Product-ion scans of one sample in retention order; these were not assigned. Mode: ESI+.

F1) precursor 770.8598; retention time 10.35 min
Product m/z    rel. int.
158.968        40
226.956        94
294.944        41
362.930        100
430.918        71
614.253        18
619.275        20
637.770        18
699.495        29
767.655        18

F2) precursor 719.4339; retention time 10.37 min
Product m/z    rel. int.
135.004        22
166.109        21
226.956        100
239.967        41
242.927        21
243.946        28
348.185        21
378.912        37
534.841        24
719.438        51

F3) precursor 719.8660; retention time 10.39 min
Product m/z    rel. int.
158.964        40
226.953        100
242.930        27
244.953        25
270.988        26
311.938        25
312.936        30
315.006        27
336.224        26
565.318        31

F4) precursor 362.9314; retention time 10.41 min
Product m/z    rel. int.
90.976         14
158.966        100
185.212        11
230.061        22
231.068        11
240.061        12
284.300        12
344.138        13
361.164        13
361.211        12

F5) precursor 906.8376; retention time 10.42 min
Product m/z    rel. int.
158.965        41
226.956        100
294.947        42
362.932        63
430.921        92
498.908        79
566.894        44
567.899        42
662.210        41
904.719        39

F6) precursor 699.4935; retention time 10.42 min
Product m/z    rel. int.
216.924        9
226.955        100
227.954        10
294.938        16
362.930        45
430.922        20
669.488        15
670.479        12
697.493        10
699.491        26

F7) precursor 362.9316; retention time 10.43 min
Product m/z    rel. int.
90.977         23
158.966        100
159.970        27
226.953        44
230.064        28
240.052        24
305.163        21
307.238        22
316.194        21
361.183        19

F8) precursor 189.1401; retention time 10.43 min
Product m/z    rel. int.
133.089        30
134.098        100
135.100        38
144.083        36
149.123        98
150.122        38
161.112        34
171.100        34
173.130        43
174.130        60

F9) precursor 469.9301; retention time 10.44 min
Product m/z    rel. int.
104.995        26
129.988        94
158.882        26
158.963        42
172.116        28
189.128        26
192.106        29
200.957        100
226.955        27
467.540        35

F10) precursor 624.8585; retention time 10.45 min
Product m/z    rel. int.
140.962        56
200.948        82
226.953        97
265.968        62
283.278        61
308.911        75
321.182        73
376.899        100
563.484        56
580.816        54

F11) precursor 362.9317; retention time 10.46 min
Product m/z    rel. int.
90.975         19
158.966        100
160.968        22
225.129        19
226.950        26
230.065        28
242.201        22
336.399        19
345.176        19
361.327        27

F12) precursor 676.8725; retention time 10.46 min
Product m/z    rel. int.
158.962        21
200.954        100
226.951        71
270.974        26
289.154        28
329.243        22
336.927        62
337.049        21
572.481        20
659.529        26

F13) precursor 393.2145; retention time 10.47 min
Product m/z    rel. int.
111.082        18
120.988        16
149.135        20
214.973        11
262.902        17
323.874        14
327.026        12
348.230        23
377.209        16
393.215        100

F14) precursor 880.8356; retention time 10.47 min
Product m/z    rel. int.
158.966        58
226.957        100
265.963        55
336.932        44
362.929        34
402.020        37
472.909        39
472.940        39
582.885        31
728.252        30

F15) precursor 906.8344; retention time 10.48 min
Product m/z    rel. int.
158.966        37
226.955        68
265.975        20
362.934        59
363.932        20
430.916        74
432.913        27
450.827        21
498.907        100
566.900        21

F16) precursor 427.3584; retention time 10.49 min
Product m/z    rel. int.
147.117        30
158.967        100
161.132        21
178.065        17
248.251        19
257.237        17
291.170        18
301.295        17
311.316        21
369.354        19

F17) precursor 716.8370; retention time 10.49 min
Product m/z    rel. int.
226.956        69
242.934        92
301.212        73
311.927        57
362.930        87
379.919        100
430.909        75
446.935        73
447.907        70
714.467        61

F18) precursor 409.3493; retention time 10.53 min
Product m/z    rel. int.
123.048        80
135.005        93
135.041        85
158.972        68
179.105        88
184.893        78
200.200        71
265.151        75
343.131        73
407.208        100

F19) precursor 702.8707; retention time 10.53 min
Product m/z    rel. int.
158.967        9
226.955        100
227.954        5
294.943        10
317.218        4
362.928        30
398.222        5
430.921        6
562.383        4
700.559        5

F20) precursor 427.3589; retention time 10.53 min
Product m/z    rel. int.
109.103        30
123.042        31
125.050        25
135.119        25
158.966        100
161.133        27
175.147        25
215.192        27
226.955        52
243.218        25

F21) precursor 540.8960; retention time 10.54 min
Product m/z    rel. int.
129.999        27
135.003        61
158.965        39
181.081        21
200.954        100
270.974        21
287.166        23
329.933        23
339.080        22
503.032        23

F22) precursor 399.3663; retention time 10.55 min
Product m/z    rel. int.
97.064         38
109.066        36
111.084        40
129.988        100
135.008        39
161.095        45
164.153        38
173.138        40
217.168        37
224.857        46

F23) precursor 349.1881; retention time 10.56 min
Product m/z    rel. int.
106.074        31
150.128        19
218.042        18
289.136        19
305.211        13
349.189        100

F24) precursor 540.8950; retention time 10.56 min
Product m/z    rel. int.
123.048        17
129.987        25
132.986        19
135.003        37
137.132        17
160.966        21
200.954        100
215.993        22
226.956        18
270.984        35

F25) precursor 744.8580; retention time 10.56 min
Product m/z    rel. int.
200.957        67
207.101        34
226.953        92
256.971        44
265.964        48
270.979        34
336.935        100
404.918        65
472.908        34
676.467        40

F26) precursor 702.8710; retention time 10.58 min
Product m/z    rel. int.
129.992        6
158.965        13
226.954        100
227.958        12
268.943        7
294.944        18
301.143        6
310.919        5
362.929        31
430.925        9

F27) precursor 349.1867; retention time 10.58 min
Product m/z    rel. int.
240.066        14
240.912        22
240.939        15
281.048        12
289.177        17
300.891        22
331.218        13
347.194        7
347.246        17
349.185        100

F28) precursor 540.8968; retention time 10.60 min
Product m/z    rel. int.
134.023        17
200.954        100
202.989        18
216.104        24
226.954        26
265.958        26
270.989        24
277.181        16
336.925        17
452.858        20

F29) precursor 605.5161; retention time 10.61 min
Product m/z    rel. int.
158.966        47
200.956        100
226.956        46
265.965        37
285.264        27
323.259        42
336.937        38
403.350        31
556.823        29
605.519        74

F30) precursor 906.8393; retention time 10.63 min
Product m/z    rel. int.
132.988        24
135.008        24
158.966        39
197.979        21
226.954        100
242.930        21
294.943        45
362.925        66
430.919        91
498.908        82

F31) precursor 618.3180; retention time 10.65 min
Product m/z    rel. int.
230.932        7
315.058        18
316.065        11
317.057        11
333.069        62
335.070        16
521.230        100
522.233        42
523.228        37
524.223        10

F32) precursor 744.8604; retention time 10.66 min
Product m/z    rel. int.
200.957        33
217.044        27
226.952        41
265.963        81
268.944        47
270.982        29
336.930        100
404.919        39
472.902        37
487.404        29

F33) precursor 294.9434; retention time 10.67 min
Product m/z    rel. int.
90.976         37
123.099        39
151.108        42
158.964        100
216.142        35
235.130        43
281.121        35

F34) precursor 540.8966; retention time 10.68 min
Product m/z    rel. int.
106.953        13
128.954        13
135.003        22
158.968        14
197.973        13
200.955        100
205.036        13
227.954        13
255.289        13
265.962        13

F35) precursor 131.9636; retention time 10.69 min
Product m/z    rel. int.
91.043         100

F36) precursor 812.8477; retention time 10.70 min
Product m/z    rel. int.
150.130        100
158.965        44
226.953        81
270.983        30
401.948        36
430.919        36
474.948        38
540.911        32
685.774        27
809.788        33

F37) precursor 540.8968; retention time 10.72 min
Product m/z    rel. int.
123.044        14
129.988        27
135.006        40
200.956        100
226.955        27
237.124        16
265.949        15
266.027        15
466.310        14
492.562        17

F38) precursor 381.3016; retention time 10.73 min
Product m/z    rel. int.
106.951        33
107.966        34
137.056        41
175.158        35
187.128        100
199.126        72
200.135        29
315.208        35
339.304        28
368.316        30

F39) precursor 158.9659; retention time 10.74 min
Product m/z    rel. int.
104.052        60
115.052        43
144.082        44
145.078        37
146.085        100
156.087        37

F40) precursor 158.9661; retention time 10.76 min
Product m/z    rel. int.
104.052        40
118.064        40
135.061        32
145.079        100
145.975        42
146.076        37
146.095        43
156.080        28

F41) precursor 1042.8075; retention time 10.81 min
Product m/z    rel. int.
200.953        54
226.956        100
260.865        59
362.931        70
430.920        76
498.909        86
566.893        54
634.880        94
639.787        50
898.725        51

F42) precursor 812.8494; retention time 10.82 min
Product m/z    rel. int.
150.129        97
226.954        93
362.924        57
469.920        75
470.009        56
472.914        84
474.961        72
537.928        76
608.891        100
810.594        58

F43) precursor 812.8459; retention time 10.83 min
Product m/z    rel. int.
150.131        67
158.969        100
207.996        41
226.953        80
270.980        43
336.930        77
362.930        72
398.306        32
404.926        58
472.904        47

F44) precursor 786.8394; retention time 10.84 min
Product m/z    rel. int.
226.953        100
243.934        47
265.962        34
311.932        42
378.915        35
416.888        47
430.917        56
434.892        37
515.920        35
735.831        44

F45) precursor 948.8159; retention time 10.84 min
Product m/z    rel. int.
158.970        72
181.084        56
226.951        85
336.933        99
430.916        88
472.912        59
474.952        57
608.886        100
675.913        50
878.749        50

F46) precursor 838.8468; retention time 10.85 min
Product m/z    rel. int.
158.965        23
226.953        92
266.979        22
362.931        99
430.916        100
431.926        26
498.909        40
566.896        24
693.777        19
830.878        20

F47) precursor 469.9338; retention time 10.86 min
Product m/z    rel. int.
129.988        92
158.967        33
197.011        31
200.954        28
209.085        33
226.956        100
249.117        40
259.094        32
421.198        26
424.861        25

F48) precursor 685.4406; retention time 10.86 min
Product m/z    rel. int.
158.972        79
197.979        56
226.952        79
319.242        50
341.996        49
366.911        59
480.831        54
609.896        48
625.844        52
685.440        100

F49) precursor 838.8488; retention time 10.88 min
Product m/z    rel. int.
158.965        24
226.954        100
294.943        26
309.990        22
362.931        66
430.918        76
498.903        14
537.320        11
564.835        12
566.888        16

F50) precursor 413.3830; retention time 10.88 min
Product m/z    rel. int.
97.065         72
109.067        36
116.057        43
123.085        38
147.115        35
150.128        100
171.120        35
181.086        36
337.181        37
395.365        36

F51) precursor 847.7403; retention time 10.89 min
Product m/z    rel. int.
158.967        21
370.888        18
401.960        30
435.365        100
436.367        42
437.215        18
438.881        20
453.377        22
454.378        18
663.737        21

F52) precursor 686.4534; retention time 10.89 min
Product m/z    rel. int.
200.951        68
218.922        38
281.943        39
311.143        36
362.938        43
389.180        47
431.930        39
433.839        40
464.906        43
686.445        100

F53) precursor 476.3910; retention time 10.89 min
Product m/z    rel. int.
135.005        100
206.080        30
208.116        34
313.169        28
367.191        28
391.212        25
435.361        58
436.365        31
453.372        27
473.436        28

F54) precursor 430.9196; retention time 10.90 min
Product m/z    rel. int.
90.980         16
158.965        100
159.972        11
162.058        11
169.038        10
176.983        10
197.092        11
226.952        31
227.947        11
429.317        12

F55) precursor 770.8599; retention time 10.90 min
Product m/z    rel. int.
158.964        17
200.961        19
226.955        100
276.946        11
294.942        33
301.227        13
362.932        85
430.919        56
498.909        13
605.319        11

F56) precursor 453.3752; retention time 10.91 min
Product m/z    rel. int.
184.990        85
226.963        95
245.206        85
265.141        98
288.118        93
301.151        85
309.174        85
320.188        97
386.194        100
451.229        86

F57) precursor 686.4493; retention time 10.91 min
Product m/z    rel. int.
158.965        48
200.950        39
226.956        100
296.194        48
347.970        39
418.889        45
469.944        39
497.273        43
548.845        42
686.446        55

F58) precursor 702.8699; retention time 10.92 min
Product m/z    rel. int.
158.964        18
226.955        100
227.953        6
268.960        7
294.946        19
303.954        5
362.928        26
430.915        10
566.909        5
699.493        10

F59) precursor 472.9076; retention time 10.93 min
Product m/z    rel. int.
130.990        17
132.992        20
179.078        18
200.953        100
265.965        33
268.945        17
270.974        27
401.211        18
469.388        19
471.328        24

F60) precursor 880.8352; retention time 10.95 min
Product m/z    rel. int.
121.065        34
158.963        49
200.963        45
226.956        100
336.934        56
387.348        35
404.916        73
494.589        77
542.937        45
608.869        52

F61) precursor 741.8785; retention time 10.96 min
Product m/z    rel. int.
200.951        75
226.954        100
265.968        50
270.976        39
295.164        38
336.931        99
337.947        36
362.947        36
404.918        64
514.903        38

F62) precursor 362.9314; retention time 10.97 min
Product m/z    rel. int.
90.977         24
147.170        20
158.964        100
176.107        18
226.956        21
230.063        35
232.062        22
240.057        21
315.148        20
361.235        24

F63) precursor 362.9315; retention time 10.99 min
Product m/z    rel. int.
90.977         34
158.966        100
191.070        20
207.104        16
214.058        18
226.958        24
228.958        14
232.067        14
242.062        26
361.156        15

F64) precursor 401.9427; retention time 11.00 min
Product m/z    rel. int.
121.082        31
129.992        100
130.990        31
147.997        31
150.131        38
158.968        33
197.979        26
281.248        31
283.270        42
345.154        32

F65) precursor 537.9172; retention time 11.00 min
Product m/z    rel. int.
152.002        20
158.967        21
197.977        37
200.955        100
226.953        53
230.919        24
254.287        20
264.274        89
331.156        20
420.859        22

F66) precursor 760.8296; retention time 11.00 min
Product m/z    rel. int.
94.066         24
150.133        30
184.075        36
226.953        100
286.968        24
336.925        44
352.903        42
472.900        33
490.154        25
654.784        24

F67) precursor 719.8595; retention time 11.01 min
Product m/z    rel. int.
92.987         14
129.994        13
158.966        19
200.955        14
226.954        100
242.936        17
269.152        13
310.930        19
378.923        19
494.570        17

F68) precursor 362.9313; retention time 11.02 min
Product m/z    rel. int.
158.968        40
161.024        36
187.151        35
226.951        100
230.064        34
242.056        26
261.148        26
282.869        31
293.184        33
361.202        27

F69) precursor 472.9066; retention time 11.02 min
Product m/z    rel. int.
135.004        30
172.119        21
200.955        100
226.958        29
227.968        26
247.104        25
270.987        21
337.148        23
449.421        22
471.377        46

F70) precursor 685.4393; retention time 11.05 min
Product m/z    rel. int.
130.992        52
200.954        51
218.916        54
226.953        100
265.972        65
366.905        59
375.934        53
515.816        50
585.395        62
683.441        72

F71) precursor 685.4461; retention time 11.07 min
Product m/z    rel. int.
145.963        40
158.975        41
218.925        39
226.955        100
246.910        48
293.106        39
447.264        48
497.872        43
619.551        54
685.442        94

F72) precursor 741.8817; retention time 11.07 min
Product m/z    rel. int.
129.989        28
135.006        15
200.954        64
226.954        59
265.968        27
268.940        28
294.941        18
333.940        18
336.933        100
430.920        20

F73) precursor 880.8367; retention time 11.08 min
Product m/z    rel. int.
135.008        42
226.952        66
294.943        41
362.929        50
404.926        60
430.921        45
469.922        40
469.957        41
472.908        100
494.559        41

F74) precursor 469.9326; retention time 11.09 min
Product m/z    rel. int.
128.147        29
129.990        100
130.990        34
158.966        99
172.126        39
197.979        39
200.949        37
271.000        28
352.876        32
403.222        30

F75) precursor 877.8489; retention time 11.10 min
Product m/z    rel. int.
158.965        46
200.960        28
218.931        28
226.953        100
265.968        73
430.917        62
469.934        53
540.881        31
540.989        29
607.853        26

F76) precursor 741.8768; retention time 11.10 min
Product m/z    rel. int.
158.967        47
200.959        29
226.953        100
265.965        45
286.964        22
336.930        72
352.906        25
362.934        24
381.294        27
404.918        38

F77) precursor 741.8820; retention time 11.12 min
Product m/z    rel. int.
158.966        30
200.954        100
226.952        57
265.966        62
333.953        32
336.925        46
362.930        53
469.935        37
472.913        30
692.839        30

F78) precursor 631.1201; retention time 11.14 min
Product m/z    rel. int.
158.965        33
200.967        9
211.003        9
226.954        100
227.962        10
287.123        9
312.965        9
362.928        18
561.426        9
631.120        18

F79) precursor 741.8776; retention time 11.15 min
Product m/z    rel. int.
197.979        27
200.956        71
216.924        28
226.955        100
333.956        27
336.936        59
404.922        54
470.082        27
560.789        26
566.900        27

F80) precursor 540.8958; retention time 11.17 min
Product m/z    rel. int.
129.988        10
132.990        12
135.003        11
158.966        18
162.941        10
200.955        100
216.924        10
239.961        11
265.977        22
330.906        14

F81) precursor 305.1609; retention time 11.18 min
Product m/z    rel. int.
91.054         66
122.096        36
212.238        73
213.244        32
259.132        28
261.141        28
268.242        40
289.197        25
303.195        34
305.160        100

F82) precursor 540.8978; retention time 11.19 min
Product m/z    rel. int.
129.990        30
136.002        29
158.951        31
174.942        25
197.975        26
200.956        100
226.953        38
227.161        25
242.914        26
265.965        24

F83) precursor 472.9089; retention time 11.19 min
Product m/z    rel. int.
81.065         33
135.005        53
151.137        32
158.970        32
195.102        34
200.957        100
213.110        31
226.955        27
251.096        23
471.341        27

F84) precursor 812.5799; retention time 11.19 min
Product m/z    rel. int.
150.130        100
151.134        17
200.952        18
226.953        36
265.962        14
294.945        14
401.935        11
404.916        11
472.911        12
498.915        19

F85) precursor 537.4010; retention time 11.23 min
Product m/z    rel. int.
129.987        46
158.962        28
197.980        73
200.954        100
242.933        27
266.972        23
336.918        26
408.458        26
535.318        33
537.406        91

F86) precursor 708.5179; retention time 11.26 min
Product m/z    rel. int.
495.259        13
551.334        52
552.337        27
607.399        100
608.405        49
609.395        16
631.848        12
663.459        84
664.465        49
665.466        18

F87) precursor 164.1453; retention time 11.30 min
Product m/z    rel. int.
120.081        35
122.099        14
133.087        19
134.099        65
135.105        100
136.108        35
148.114        22
148.130        26
149.122        24
150.121        15

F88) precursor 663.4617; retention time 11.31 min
Product m/z    rel. int.
158.965        43
327.008        24
439.201        23
495.271        68
496.269        34
551.332        59
607.396        100
608.396        29
661.490        26
663.464        24

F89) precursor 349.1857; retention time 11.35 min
Product m/z    rel. int.
123.079        15
129.987        24
193.092        17
209.877        16
213.113        19
241.057        20
246.132        16
277.145        12
349.186        100

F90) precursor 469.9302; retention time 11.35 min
Product m/z    rel. int.
129.989        100
158.965        53
196.992        28
197.982        28
200.026        29
200.954        51
240.276        26
398.882        25
407.244        34
467.316        27

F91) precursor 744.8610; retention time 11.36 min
Product m/z    rel. int.
200.954        48
226.954        35
265.961        48
336.933        100
362.933        36
401.937        21
404.927        64
406.957        25
472.900        33
686.447        22

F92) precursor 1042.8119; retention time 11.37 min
Product m/z    rel. int.
218.940        31
226.953        68
302.211        35
498.912        43
566.896        37
634.884        100
755.774        35
770.855        32
886.216        36
948.479        31

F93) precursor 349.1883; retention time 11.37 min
Product m/z    rel. int.
142.947        13
182.944        15
230.064        13
253.154        16
262.136        9
277.138        14
304.193        18
308.313        17
349.184        100

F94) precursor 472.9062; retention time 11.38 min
Product m/z    rel. int.
135.006        40
136.000        33
158.965        26
159.975        28
200.953        100
226.952        59
249.114        37
367.286        32
470.389        26
471.332        29

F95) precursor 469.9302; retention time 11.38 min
Product m/z    rel. int.
129.991        100
158.963        65
159.975        35
166.068        39
200.952        51
267.206        34
287.099        41
289.160        36
467.845        42
468.302        55

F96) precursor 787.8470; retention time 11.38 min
Product m/z    rel. int.
122.095        62
158.964        55
226.955        100
265.975        26
362.940        41
376.903        28
378.920        39
379.920        44
447.095        28
498.926        27

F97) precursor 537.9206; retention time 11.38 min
Product m/z    rel. int.
129.988        52
158.964        37
200.956        100
226.954        32
242.936        21
254.282        21
265.967        36
301.226        20
311.312        21
492.551        33

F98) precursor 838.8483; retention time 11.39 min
Product m/z    rel. int.
158.965        19
226.954        52
354.898        12
362.932        66
430.920        100
431.928        18
498.903        29
566.893        13
610.874        12
667.804        14

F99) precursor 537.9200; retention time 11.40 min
Product m/z    rel. int.
158.965        42
162.941        27
197.977        53
200.952        100
226.952        35
254.282        34
265.962        34
266.962        26
277.145        21
303.233        22

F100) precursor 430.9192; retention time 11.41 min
Product m/z    rel. int.
90.976         21
150.092        11
158.965        100
159.978        11
213.023        16
226.955        51
278.897        10
295.102        10
341.202        10
429.309        14

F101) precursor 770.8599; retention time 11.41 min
Product m/z    rel. int.
226.955        100
227.959        6
294.938        13
362.930        55
363.925        8
364.938        11
430.920        30
439.144        9
692.812        8
701.525        9

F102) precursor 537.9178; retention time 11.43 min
Product m/z    rel. int.
111.118        24
123.081        25
129.989        29
158.965        100
200.952        88
226.956        71
240.927        27
265.969        44
497.326        29
497.437        25

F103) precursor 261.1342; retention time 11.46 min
Product m/z    rel. int.
114.934        5
132.988        42
135.082        40
135.098        32
246.185        40
247.120        36
248.135        100

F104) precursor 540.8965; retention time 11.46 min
Product m/z    rel. int.
129.989        22
135.004        17
158.965        18
200.956        100
226.949        19
254.287        24
265.965        20
270.979        22
289.078        15
289.156        16

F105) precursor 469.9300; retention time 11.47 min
Product m/z    rel. int.
129.989        100
135.013        35
142.937        34
158.965        34
197.973        51
200.954        62
223.100        34
226.959        39
244.891        32
371.103        43

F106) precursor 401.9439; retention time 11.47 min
Product m/z    rel. int.
129.990        100
136.116        51
198.952        51
210.091        34
228.910        37
265.975        50
271.115        49
316.187        38
345.169        36
358.156        46

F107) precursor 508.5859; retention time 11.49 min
Product m/z    rel. int.
136.095        19
165.953        20
197.976        21
237.035        20
242.288        21
270.276        20
408.804        20
465.507        20
506.556        24
508.589        100

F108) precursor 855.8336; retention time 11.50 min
Product m/z    rel. int.
158.968        28
226.957        100
270.985        19
310.929        19
380.920        20
430.915        24
431.905        17
570.806        20
582.861        19
787.762        17

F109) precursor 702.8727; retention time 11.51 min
Product m/z    rel. int.
158.965        11
159.978        4
200.964        6
226.956        100
294.941        15
296.944        5
362.933        33
363.929        9
430.915        13
515.902        4

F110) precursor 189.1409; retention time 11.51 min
Product m/z    rel. int.
121.078        14
134.099        100
135.106        17
148.117        26
149.122        43
150.131        17
154.065        18
160.120        15
173.111        16
174.120        15

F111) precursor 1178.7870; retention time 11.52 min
Product m/z    rel. int.
226.954        100
362.933        47
516.241        51
634.868        49
655.054        50
702.873        67
770.863        57
860.310        55
906.831        50
1075.715       71

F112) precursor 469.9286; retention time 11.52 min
Product m/z    rel. int.
129.988        100
132.967        23
132.993        23
158.965        41
197.975        22
227.206        24
322.875        22
338.992        23
348.910        27
420.867        26

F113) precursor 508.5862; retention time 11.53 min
Product m/z    rel. int.
200.954        26
224.920        15
237.977        15
242.282        15
244.891        15
327.127        17
371.164        30
421.864        16
506.577        24
508.589        100

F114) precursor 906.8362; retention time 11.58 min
Product m/z    rel. int.
158.965        47
215.152        19
226.954        74
265.966        41
362.930        67
366.905        15
373.245        16
430.920        100
498.905        42
566.901        52

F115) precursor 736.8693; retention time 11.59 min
Product m/z    rel. int.
158.965        50
212.109        41
226.952        100
243.942        35
381.293        36
394.253        41
430.930        36
447.306        36
464.880        35
615.912        34

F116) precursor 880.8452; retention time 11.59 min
Product m/z    rel. int.
221.177        53
226.956        93
362.935        57
430.918        69
474.946        59
537.924        95
540.915        60
566.890        66
608.887        100
673.894        55

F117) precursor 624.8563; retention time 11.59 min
Product m/z    rel. int.
135.002        53
158.967        100
216.929        99
217.115        51
226.957        77
301.216        40
351.110        42
357.016        40
466.417        47
485.319        47

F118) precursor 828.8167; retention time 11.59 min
Product m/z    rel. int.
158.964        25
216.926        25
226.956        100
354.907        20
362.929        18
381.313        17
420.885        31
430.926        26
488.256        18
694.794        20
